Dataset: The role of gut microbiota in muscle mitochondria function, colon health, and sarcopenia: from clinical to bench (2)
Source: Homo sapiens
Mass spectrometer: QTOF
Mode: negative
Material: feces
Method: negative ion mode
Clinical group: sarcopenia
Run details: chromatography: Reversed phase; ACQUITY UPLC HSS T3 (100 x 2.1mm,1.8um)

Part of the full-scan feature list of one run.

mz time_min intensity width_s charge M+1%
321.904 1.47 6.2e2 3 - -
153.041 1.47 5.4e2 5 - -
245.896 1.48 3.6e2 7 - -
304.062 1.48 3.3e2 3 - -
302.066 1.49 8.6e2 5 - -
329.085 1.49 3.4e2 4 - -
237.077 1.49 3.4e2 6 - -
180.830 1.49 3.2e2 9 - -
495.169 1.50 4.1e2 4 - -
59.015 1.50 3.2e2 7 - -
189.858 1.50 2.5e2 5 - -
182.897 1.53 4.6e2 5 - -
108.046 1.53 4.1e2 8 - -
194.956 1.53 2.6e2 4 - -
200.863 1.54 1.2e3 5 - -
275.907 1.54 8.6e2 6 - -
277.904 1.54 6.1e2 7 - -
263.976 1.54 5.5e2 4 - -
239.931 1.55 1.1e3 5 - -
138.056 1.55 7.1e2 9 - -
202.860 1.55 7.1e2 5 - -
271.939 1.55 5.3e2 3 - -
331.960 1.55 4.9e2 2 - -
307.915 1.55 4.4e2 3 - -
255.858 1.56 7.0e2 6 - -
241.927 1.56 5.2e2 4 - -
219.881 1.56 4.5e2 4 - -
254.949 1.56 2.8e2 2 - -
189.041 1.56 1.2e3 7 - -
188.093 1.58 9.8e2 8 - -
179.038 1.58 5.6e2 9 - -
97.960 1.58 4.4e2 35 - -
217.119 1.58 3.1e2 4 - -
283.068 1.59 1.0e3 6 - -
203.002 1.59 6.1e2 6 - -
232.975 1.59 3.7e2 15 - -
116.072 1.59 3.4e2 3 - -
238.002 1.60 2.9e2 4 - -
277.085 1.61 1.3e3 7 - -
138.031 1.61 5.6e2 5 - -
